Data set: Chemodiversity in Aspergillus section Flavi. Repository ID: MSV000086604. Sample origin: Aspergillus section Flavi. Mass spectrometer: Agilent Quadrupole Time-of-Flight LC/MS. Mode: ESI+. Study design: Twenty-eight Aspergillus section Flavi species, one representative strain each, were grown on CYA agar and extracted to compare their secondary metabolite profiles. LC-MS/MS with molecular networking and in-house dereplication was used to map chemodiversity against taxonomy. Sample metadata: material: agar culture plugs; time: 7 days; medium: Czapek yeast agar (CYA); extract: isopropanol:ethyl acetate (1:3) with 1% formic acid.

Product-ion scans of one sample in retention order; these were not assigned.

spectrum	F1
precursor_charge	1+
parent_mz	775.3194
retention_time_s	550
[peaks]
389.1477|999
389.2735|11
389.4626|10
390.1523|20
409.1623|538
410.1646|27
775.3204|430

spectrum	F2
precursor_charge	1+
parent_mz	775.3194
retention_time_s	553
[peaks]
389.1476|999
389.3835|11
390.1489|55
409.1625|562
409.3938|11
410.1648|26
771.1410|14
775.3205|377

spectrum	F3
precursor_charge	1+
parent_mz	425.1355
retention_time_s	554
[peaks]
59.0599|125
90.9764|93
98.0590|36
157.8139|15
160.0728|64
168.0816|26
169.0529|17
178.0504|55
182.0796|727
182.1432|13
182.8683|14
183.0838|19
184.0751|288
223.0470|98
226.1228|107
252.1324|12
296.8686|20
298.1376|47
347.1394|23
366.0201|15
367.1656|43
379.1186|30
387.8687|35
391.1421|23
398.0886|37
406.1125|29
408.1575|999
408.2580|14
408.3864|33
408.4514|55
409.1117|55
409.1569|13
409.9726|25
410.2098|23
423.2062|16
425.1337|49

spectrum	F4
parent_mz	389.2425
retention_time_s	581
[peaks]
106.9966|93
130.0611|121
162.0160|357
168.0816|68
171.1138|369
176.0429|394
201.1459|223
201.1838|20
211.0710|580
211.0985|80
214.2634|26
229.0745|215
266.0502|292
305.1243|326
305.1502|83
314.1114|77
328.1175|333
346.1244|459
347.1368|841
347.1751|86
347.2074|28
371.1360|999
371.2404|12

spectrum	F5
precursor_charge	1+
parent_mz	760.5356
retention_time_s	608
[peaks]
43.0171|13
46.0288|13
56.0489|40
57.0330|11
57.0709|10
58.0279|13
60.0442|962
60.0732|22
69.0684|15
71.0848|14
74.0593|33
81.0693|14
90.0543|26
95.0844|15
97.1005|26
111.1146|11
119.0847|28
125.0942|10
125.1320|21
135.1172|13
137.1324|12
280.2985|54
282.3139|22
292.3012|22
293.2834|45
298.3095|55
310.3101|306
311.3141|18
328.3214|468
329.3253|11
346.3313|999
346.4193|18
347.3335|33

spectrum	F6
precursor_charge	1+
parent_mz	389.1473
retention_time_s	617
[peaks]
45.0322|999
45.0612|30
69.0679|116
169.9593|244
179.0081|683
220.8814|262
240.0930|138
361.1495|557

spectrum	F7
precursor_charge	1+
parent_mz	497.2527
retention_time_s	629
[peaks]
44.0196|29
100.1092|46
179.9965|13
183.1792|11
184.0723|330
185.0759|67
193.0588|72
193.0916|9
198.1226|16
207.1087|18
211.0917|31
212.0669|110
212.0964|15
230.0785|104
233.0778|19
239.2171|11
243.1118|37
249.1212|78
255.1498|23
258.1466|211
264.1116|92
277.1253|17
278.8015|33
283.1030|26
308.1754|153
308.2396|13
319.0726|50
339.1690|195
357.0900|23
359.8360|28
363.1422|283
370.1484|92
375.0996|52
376.3755|11
494.6718|13
497.2529|999

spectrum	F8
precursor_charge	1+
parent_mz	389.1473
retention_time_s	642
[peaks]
43.0525|294
123.0788|761
130.0770|999
130.1359|68
181.1024|376
359.8106|44
371.1318|394

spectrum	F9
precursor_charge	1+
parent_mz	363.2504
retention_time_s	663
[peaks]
56.9640|147
143.7719|31
154.5972|169
315.0028|999
315.1144|51

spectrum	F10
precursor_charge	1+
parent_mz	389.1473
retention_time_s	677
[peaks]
85.0133|98
112.9905|842
113.0116|73
129.0669|363
139.1130|999
139.1648|71
159.1149|509
159.1384|52
237.1490|223
275.1166|124
275.1567|30

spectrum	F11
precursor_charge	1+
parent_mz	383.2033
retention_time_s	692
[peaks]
58.0641|416
64.9760|706
130.0668|483
148.0734|335
152.0124|284
156.0842|371
160.0719|798
160.0872|306
160.1187|84
173.0832|889
174.0926|680
174.1263|846
176.0727|66
180.9955|899
181.0224|100
182.1074|187
184.0749|352
185.1133|329
195.0783|620
198.1284|244
215.1291|999
215.1570|111
234.0897|191
236.1065|778
237.0184|237
250.0809|224
254.1133|124
262.1130|236
267.1201|204
285.1595|853
285.1954|101
287.0901|356
291.1240|442
295.1436|204
304.0799|407
322.1288|304

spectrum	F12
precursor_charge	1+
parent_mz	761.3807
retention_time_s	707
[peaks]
134.0959|14
198.1287|28
231.1096|20
318.1529|22
318.3617|19
346.1270|33
346.1547|737
346.2374|13
347.1566|23
348.1693|42
354.9002|23
358.1564|217
359.1495|16
359.3526|11
360.1716|121
386.2201|22
411.5019|16
414.2170|999
414.6952|12
414.9746|12
415.2202|154
415.4130|12
415.5114|21
416.2329|136
416.8157|13
482.2420|11
487.2097|28
622.6567|33
693.3192|20
715.1559|29
761.3886|11

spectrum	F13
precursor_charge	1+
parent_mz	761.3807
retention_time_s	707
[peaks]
69.0690|21
123.0796|40
130.0663|28
132.0779|55
134.0946|35
144.0842|18
157.0783|30
169.0773|99
179.1158|49
185.0719|24
198.1276|92
217.0953|50
225.1393|133
226.1405|43
267.1005|159
314.1265|61
317.1550|39
318.1613|642
319.0501|24
323.1580|33
330.1597|84
344.1360|55
345.1438|61
346.1543|564
347.1600|53
348.1721|72
358.0779|35
358.1565|999
358.6848|35
358.9138|20
359.1554|27
360.1669|116
386.2225|135
386.4675|46
414.2170|235
543.2723|19

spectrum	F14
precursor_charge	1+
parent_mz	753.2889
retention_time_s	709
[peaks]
204.0640|16
387.1319|999
387.2041|15
387.6787|15
388.1390|841
388.2145|18
389.1475|410
389.7840|11
753.2887|169

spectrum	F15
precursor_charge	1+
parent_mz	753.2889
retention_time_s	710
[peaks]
387.1316|464
387.2304|5
388.1068|6
388.1396|158
389.1472|137
750.8983|5
753.2898|999

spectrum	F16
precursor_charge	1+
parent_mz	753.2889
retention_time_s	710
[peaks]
205.0703|10
387.1320|999
387.2306|14
388.1397|820
388.2349|12
389.1474|314
417.1785|12
753.2890|160

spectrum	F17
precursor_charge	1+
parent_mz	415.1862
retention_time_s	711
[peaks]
43.0540|25
70.0647|119
72.0806|30
98.0598|128
111.0792|13
125.0232|85
129.0692|22
130.0651|18
136.0748|38
140.0702|112
156.0806|36
157.0874|42
160.0735|17
164.0703|53
168.0797|29
169.0531|44
169.1017|15
176.0693|22
182.0809|191
183.0687|41
184.0756|999
184.1422|15
185.0821|21
196.1124|19
198.1278|21
201.0766|32
208.1102|14
210.0898|32
211.0975|35
215.0926|52
216.1015|38
226.1226|72
247.0862|13
267.1477|12
305.0884|20
337.1542|15

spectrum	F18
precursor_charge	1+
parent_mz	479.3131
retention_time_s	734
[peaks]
40.9434|75
153.0881|683
153.1263|39
203.0113|218
322.8908|61
343.1435|130
392.1415|351
479.3123|999

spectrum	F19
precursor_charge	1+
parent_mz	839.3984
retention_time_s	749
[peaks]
388.1394|179
389.1468|179
431.1945|999
432.1985|30
839.3985|16

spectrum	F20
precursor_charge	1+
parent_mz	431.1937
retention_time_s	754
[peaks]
43.0165|202
90.9750|122
107.0076|19
120.0164|110
137.1389|10
145.0941|59
148.0128|150
157.0592|81
160.0749|336
160.1403|19
163.0246|220
180.0798|133
182.0947|178
184.0752|309
190.0455|420
190.1185|37
191.0664|65
192.0746|30
195.1003|79
204.0629|999
207.0685|54
215.8864|71
226.1199|117
228.0630|156
229.0715|64
249.1138|102
269.1304|346
269.1636|55
269.2203|20
373.1076|138
374.1548|72
387.1344|357
388.1384|183
388.6850|22
389.1441|294
390.1511|25

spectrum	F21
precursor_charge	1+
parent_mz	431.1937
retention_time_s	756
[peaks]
158.0583|60
190.0869|31
191.0519|30
204.0632|209
205.0701|51
215.2434|19
219.8916|11
242.1145|48
312.1216|58
344.0984|11
357.1719|40
386.3791|11
388.1389|999
388.3348|13
388.6716|11
389.0623|20
389.1469|947
389.2248|29
389.2792|12
389.3805|19
389.4254|11
390.1529|224
390.4162|17
391.0514|11
391.1826|20
396.1465|17
429.4591|12

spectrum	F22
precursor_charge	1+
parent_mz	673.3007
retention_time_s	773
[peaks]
182.0803|84
251.1798|11
271.1241|17
287.0717|9
323.1368|46
324.1566|7
337.1552|6
337.2705|10
346.3324|6
353.1736|10
374.1690|13
375.1715|11
393.3123|21
458.1668|16
490.2115|8
492.2276|64
493.2331|12
499.2116|5
520.2606|6
532.2601|146
533.2591|19
533.3208|6
538.0645|8
583.2301|15
605.2309|7
613.2755|8
614.3961|12
617.2361|22
651.2402|5
655.2900|328
655.5370|7
656.0917|7
656.2906|30
673.3000|999

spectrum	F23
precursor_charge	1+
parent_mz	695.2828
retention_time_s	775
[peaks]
177.0531|13
181.0657|8
182.0807|16
208.1101|14
209.1082|10
228.0624|11
332.1105|10
347.1375|145
349.1163|11
370.1254|9
385.1527|9
395.1357|18
488.1935|37
489.2014|145
490.2069|17
496.2011|13
514.2102|108
515.2148|30
520.2549|9
526.2097|8
532.2585|39
554.2406|103
555.2424|16
556.2558|23
558.3084|10
583.2668|50
611.2637|10
634.2571|14
635.2656|13
637.2491|11
638.2236|23
651.2905|13
652.2763|14
677.2725|225
678.2639|17
695.2831|999

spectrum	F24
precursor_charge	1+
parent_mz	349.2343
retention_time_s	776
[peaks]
40.9854|616
56.9648|377
57.0688|679
75.0225|406
82.9806|229
96.0441|999
97.0995|573
159.1111|765
213.2707|141
264.1206|470
303.2159|234
303.3269|57

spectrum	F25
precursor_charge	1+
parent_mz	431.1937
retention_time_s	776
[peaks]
163.1192|12
204.0624|17
226.9523|18
293.7078|29
296.1461|16
303.2152|189
303.8508|10
306.0896|13
322.1057|29
350.1956|21
371.2130|37
388.1403|428
388.2458|28
388.3585|11
388.3925|12
389.1468|999
389.2272|13
389.2511|13
389.3061|17
389.3611|28
389.3888|16
390.0244|19
390.1502|168
390.3085|12
390.8139|12
391.0201|12
431.1950|700

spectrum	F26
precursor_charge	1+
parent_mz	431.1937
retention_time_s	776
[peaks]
94.9967|70
117.9810|36
120.0172|114
132.0791|431
132.1384|15
146.1025|375
148.8547|56
154.0649|410
167.0916|326
182.0562|64
184.0892|30
190.0480|699
197.0853|576
197.1552|20
204.0619|745
207.0664|142
213.1124|121
215.1299|165
226.1196|139
291.0560|113
303.2153|999
304.2128|174
305.1245|141
346.1266|118
389.1420|31

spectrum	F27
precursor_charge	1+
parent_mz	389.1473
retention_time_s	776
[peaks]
46.0637|377
57.0694|746
57.0847|97
114.9461|738
114.9679|90
149.0197|510
149.0572|30
196.1088|451
215.2316|181
229.0776|999
303.2184|404
330.3165|274
389.1420|578

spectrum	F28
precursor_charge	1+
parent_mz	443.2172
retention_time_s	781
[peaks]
55.0536|49
57.0685|28
58.0638|64
69.0687|114
70.0645|40
85.0271|32
93.0696|26
98.0596|127
109.1011|29
125.0225|153
136.0774|75
140.0695|195
158.0978|52
164.0699|33
168.0796|31
169.0512|45
181.0931|31
182.0806|434
183.0658|27
184.0754|999
184.1271|42
185.0833|89
196.1111|35
198.0900|26
199.1366|47
202.0850|33
210.0893|37
211.0853|26
226.1212|119
250.1234|26
254.1178|64
254.1359|36
305.0906|27
305.1300|41
308.0903|32
347.1375|32

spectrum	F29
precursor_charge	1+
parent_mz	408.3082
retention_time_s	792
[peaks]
81.0182|999
81.0638|20
94.0259|217
95.0344|67
96.0881|11
108.0417|63
122.0578|42
123.0647|27
136.0732|52
137.0823|49
150.0888|119
151.0961|24
164.1039|150
165.1118|16
178.1202|164
179.1264|36
192.1358|45
206.1515|110
220.1668|28
221.1747|64
248.1628|63
250.1776|735
250.2402|12
266.1732|172
280.2197|31
390.1573|14
406.2952|16

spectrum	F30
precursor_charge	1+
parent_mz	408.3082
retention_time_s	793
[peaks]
81.0177|392
85.0983|11
94.0261|30
136.0727|18
137.0801|26
150.0884|46
164.1062|36
178.0780|13
178.1212|45
179.1267|25
192.1376|22
195.1202|28
206.1517|98
220.1664|31
221.1751|999
221.2533|15
222.1814|131
236.1595|15
248.1616|26
249.1702|43
249.2073|23
250.1768|820
250.2337|11
266.1724|212
284.8495|14
294.1708|13
321.2423|19
362.3020|131
363.3084|13
367.2841|20
388.1154|13
406.2521|11
406.2921|89

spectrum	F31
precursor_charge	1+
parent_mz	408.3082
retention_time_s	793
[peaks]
67.0034|22
81.0181|999
81.0657|19
89.0583|23
94.0256|381
94.0628|14
95.0333|33
108.0418|183
122.0576|15
123.0657|130
133.0858|40
136.0741|191
137.0811|87
150.0884|76
151.0967|49
164.1020|88
165.1094|62
178.1196|169
187.2220|51
192.1376|156
206.1507|73
220.1659|42
221.1750|108
222.1783|36
238.8453|27
243.1720|19
248.1577|32
250.1202|33
250.1774|903
250.2235|22
266.1726|156
266.2000|33
362.3000|45
366.1511|35
390.1457|23
390.3171|29

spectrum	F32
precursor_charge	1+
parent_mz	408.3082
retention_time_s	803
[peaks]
81.0171|509
94.0259|999
120.0816|61
125.0219|140
148.0772|162
148.1073|17
178.1198|438
184.0769|217
186.2219|248
224.0674|304
226.1244|465
226.1936|47
233.0365|53
239.0039|64
321.2066|158
321.3968|84

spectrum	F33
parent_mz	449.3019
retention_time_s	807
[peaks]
81.0680|31
90.9759|350
121.0826|19
168.1369|86
187.2235|41
188.2264|60
190.0841|63
250.1786|25
252.0921|29
265.1025|12
266.1718|19
267.1725|18
314.8143|16
321.2099|202
321.3409|19
339.3517|14
367.2150|46
375.2831|13
381.1823|33
381.2982|948
381.7945|12
381.8640|14
382.2139|37
383.9914|10
385.1160|15
389.3415|52
389.3816|10
390.3426|18
396.3280|10
408.1758|11
408.3086|30
409.1660|22
446.7102|10
447.2217|15
449.3034|999

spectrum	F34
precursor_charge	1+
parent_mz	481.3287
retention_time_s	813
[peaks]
149.0586|31
150.0641|24
151.0731|124
204.0265|6
309.1686|14
333.1967|7
337.1278|9
354.2505|14
355.2230|45
355.2607|21
392.1590|9
427.3539|29
445.3649|42
478.8108|7
481.3285|999

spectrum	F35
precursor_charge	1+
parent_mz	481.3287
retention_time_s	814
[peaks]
97.1015|744
110.0831|678
134.0898|204
142.9780|660
150.0659|999
150.1220|21
169.0975|129
184.8882|688
199.0718|666
199.1014|41
355.2571|210
363.0416|408
463.2744|76
481.3250|596

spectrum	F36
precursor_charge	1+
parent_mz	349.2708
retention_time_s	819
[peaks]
71.0884|95
107.9670|166
199.7943|47
235.1260|370
331.1587|273
331.2087|12
331.2590|20
349.2709|999

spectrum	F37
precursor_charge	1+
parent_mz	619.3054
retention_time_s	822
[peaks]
113.9655|226
161.0942|113
220.9336|113
310.3300|58
473.5327|6
485.2358|49
485.9144|9
566.4945|31
573.4636|26
601.2935|30
619.3054|999

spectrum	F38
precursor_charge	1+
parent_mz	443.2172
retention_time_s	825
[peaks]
43.0530|50
64.9773|53
69.0686|25
80.0476|34
96.0440|50
98.0595|104
123.1155|44
125.0227|143
139.0721|69
140.0713|181
158.0951|165
159.0799|26
160.0754|59
164.0704|34
170.0589|52
177.1256|58
182.0814|592
183.1067|89
184.0764|999
184.1100|74
196.1123|280
197.0808|48
198.0891|58
198.1298|111
199.1451|99
200.1426|48
201.0778|44
202.0883|92
210.0892|107
226.1220|49
235.1203|26
295.1069|25
302.1185|50
306.0717|46
308.0952|60
347.1369|103

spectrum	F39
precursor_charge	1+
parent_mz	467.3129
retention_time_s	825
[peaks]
245.1493|124
277.1138|41
397.2600|55
399.2318|15
421.3685|77
448.9154|101
448.9824|6
467.3141|999

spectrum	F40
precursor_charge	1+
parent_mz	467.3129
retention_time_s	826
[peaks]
62.0603|999
136.9923|149
149.0535|119
159.1147|167
467.3119|82
